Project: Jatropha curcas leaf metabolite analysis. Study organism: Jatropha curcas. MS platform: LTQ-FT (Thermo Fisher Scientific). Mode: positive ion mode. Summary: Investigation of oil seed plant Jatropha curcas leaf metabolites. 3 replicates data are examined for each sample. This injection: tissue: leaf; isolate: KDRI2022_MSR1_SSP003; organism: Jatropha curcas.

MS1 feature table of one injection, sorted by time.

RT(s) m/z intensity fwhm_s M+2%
879 369.116 4.1e4 7 -
879 364.160 3.7e4 8 -
879 309.998 3.6e4 15 -
879 380.032 3.2e4 15 -
890 376.038 1.3e5 51 -
890 380.032 3.5e4 19 -
890 309.998 3.5e4 17 -
895 377.042 2.5e4 51 -
903 235.181 4.8e4 7 -
910 235.181 4.4e4 7 -
912 380.032 2.8e4 8 -
919 235.181 4.8e4 7 -
920 380.032 2.7e4 9 -
936 235.181 7.1e4 65 -
936 380.032 3.6e4 21 -
951 380.032 3.1e4 15 -
958 309.998 3.8e4 64 -
959 376.038 1.4e5 71 -
959 308.001 4.5e4 7 -
974 377.042 2.7e4 34 -
981 376.038 1.2e5 10 -
981 380.032 3.9e4 22 15
981 309.998 3.8e4 15 -
991 376.038 1.2e5 10 -
991 235.181 6.7e4 17 -
991 308.001 4.4e4 7 -
1000 376.038 1.1e5 8 -
1011 377.042 2.3e4 11 -
1018 235.181 7.5e4 102 -
1018 309.998 4.0e4 43 -
1023 235.181 7.5e4 7 -
1029 380.032 3.3e4 17 -
1034 235.181 5.2e4 7 -
1041 309.998 3.7e4 10 -
1043 235.181 6.8e4 7 -
1048 376.038 1.3e5 15 -
1048 308.001 4.4e4 20 -
1048 309.998 3.9e4 27 -
1048 380.032 3.8e4 12 11
1055 377.042 2.5e4 12 -
1063 380.032 3.6e4 30 -
1077 235.181 8.7e4 42 -
1078 376.038 1.3e5 22 -
1080 235.181 6.6e4 6 -
1087 376.038 1.3e5 10 2
1091 308.001 4.4e4 10 -
1098 376.038 1.2e5 8 -
1105 376.038 1.3e5 21 -
1105 380.032 3.9e4 27 -
1106 308.001 3.7e4 8 -
1111 235.181 6.9e4 7 -
1119 308.001 3.3e4 9 -
1127 376.038 1.2e5 8 -
1131 380.032 3.9e4 17 -
1131 309.998 3.8e4 22 -
1136 235.181 6.5e4 7 -
1140 235.181 8.7e4 64 -
1144 380.032 3.6e4 8 -
1145 376.038 1.3e5 11 -
1145 309.998 3.9e4 18 -
1152 235.181 6.3e4 7 -
1152 309.998 3.5e4 5 -
1160 235.181 6.0e4 6 -
1167 235.181 7.2e4 38 -
1167 309.998 3.9e4 13 -
1181 377.042 2.5e4 19 -
1183 308.001 4.0e4 6 -
1191 376.038 1.5e5 65 -
1191 235.181 8.1e4 34 -
1193 309.998 4.2e4 29 -
1193 235.178 3.9e4 37 -
1197 235.181 6.3e4 6 -
1204 380.032 4.5e4 21 -
1204 377.042 2.9e4 11 -
1214 377.042 2.8e4 26 -
1227 235.181 7.3e4 6 2
1227 380.032 3.7e4 11 -
1233 235.181 8.8e4 28 -
1238 377.042 2.9e4 13 -
1243 380.032 4.4e4 14 -
1245 376.038 1.6e5 11 -
1245 235.181 9.1e4 13 -
1245 309.998 4.4e4 26 -
1251 235.181 7.1e4 7 -
1259 376.038 1.5e5 43 -
1259 380.032 4.6e4 14 -
1265 235.180 7.8e4 24 -
1270 377.042 3.1e4 21 -
1275 309.998 4.3e4 31 -
1277 235.181 7.3e4 6 -
1283 235.181 7.3e4 6 -
1285 453.139 6.4e4 6 -
1293 309.998 5.0e4 57 -
1296 376.038 1.8e5 6 -
1296 235.181 1.0e5 73 -
1296 376.029 4.0e4 466 -
1297 469.354 2.5e4 39 -
1297 379.039 2.5e4 19 -
1304 376.038 1.4e5 8 -
1307 308.002 3.3e4 8 -
1312 377.042 3.1e4 8 -
1317 579.150 2.2e5 10 5
1317 376.038 1.7e5 17 -
1317 380.032 4.8e4 36 -
1317 621.143 4.1e4 15 -
1317 599.161 4.1e4 15 -
1317 601.132 3.6e4 12 -
1317 579.127 2.8e4 10 -
1317 379.039 2.3e4 20 -
1322 235.181 8.7e4 7 -
1329 235.181 7.7e4 6 -
1335 309.999 3.3e4 6 -
1341 235.180 9.9e4 18 -
1363 376.038 1.7e5 69 -
1363 235.181 9.7e4 45 -
1363 308.001 5.4e4 48 3
1363 380.032 4.5e4 18 -
1372 377.042 3.0e4 8 -
1374 309.998 4.4e4 19 -
1377 235.181 7.6e4 6 -
1377 380.032 4.4e4 14 13
1379 449.108 3.5e4 16 -
1387 380.032 4.1e4 15 -
1391 235.181 8.5e4 7 -
1395 579.150 1.6e5 13 6
1395 579.128 2.3e4 13 -
1400 376.038 1.7e5 44 -
1400 349.090 5.0e4 10 -
1400 344.134 4.8e4 8 -
1400 309.998 4.3e4 16 -
1411 235.181 9.4e4 26 -
1422 377.042 3.1e4 16 -
1425 867.198 3.2e4 12 19
1427 867.215 8.7e4 10 13
1427 889.197 2.3e4 14 -
1433 235.181 7.1e4 8 -
1437 627.130 2.6e4 15 -
1439 583.166 7.1e5 22 4
1439 605.148 3.8e5 20 4
1439 565.156 5.0e4 22 -
1439 467.119 4.8e4 14 -
1439 352.087 4.4e4 18 -
1439 291.583 3.0e4 22 -
1439 602.140 3.0e4 11 -
1439 667.119 2.7e4 20 -
1439 662.140 2.3e4 22 -
1441 583.143 1.0e5 20 3
1441 235.181 8.2e4 7 -
1441 605.124 7.8e4 20 -
1441 583.157 6.8e4 22 -
1441 605.139 5.2e4 18 -
1441 309.999 4.2e4 9 -
1441 1187.308 3.1e4 18 22
1450 291.086 9.7e4 13 -
1450 377.042 2.7e4 16 -
1450 455.099 2.4e4 11 -
1453 291.080 2.5e4 13 -
1457 309.998 4.4e4 26 -
1457 379.039 2.5e4 20 -
1460 376.038 1.7e5 36 -
1460 235.181 9.2e4 45 -
1460 380.032 4.8e4 16 13
1471 235.181 7.1e4 6 -
1478 309.998 4.7e4 42 -
1478 380.032 4.1e4 11 -
1479 376.038 1.5e5 32 -
1479 235.181 9.2e4 6 -
1494 235.181 7.8e4 7 -
1502 380.032 4.2e4 20 -
1510 376.038 1.9e5 22 2
1510 380.032 5.7e4 20 -
1510 379.039 2.4e4 29 -
1514 437.145 5.1e4 10 -
1533 235.181 9.2e4 7 -
1533 309.998 3.1e4 7 -
1538 581.150 1.7e5 13 4
1538 603.133 6.4e4 13 -
1538 581.128 2.4e4 13 -
1539 235.181 8.9e4 7 -
1543 377.042 2.9e4 13 -
1547 235.181 9.5e4 6 -
1547 309.998 4.8e4 18 -
1549 380.032 4.8e4 11 -
1554 235.181 1.1e5 75 -
1563 376.038 1.6e5 13 -
1563 380.032 4.7e4 13 -
1565 309.998 4.4e4 30 -
1574 376.038 1.5e5 11 -
1575 788.313 2.9e4 13 10
1580 235.181 1.0e5 18 -
1580 380.032 5.3e4 30 -
1580 308.001 5.0e4 7 -
1587 309.998 4.4e4 24 -
1593 235.181 9.8e4 49 -
1596 452.127 2.7e4 7 -
1602 376.038 1.6e5 15 -
1602 451.119 2.4e4 24 -
1602 433.113 2.3e4 12 -
1603 473.106 7.1e4 21 -
1603 451.110 2.7e4 21 -
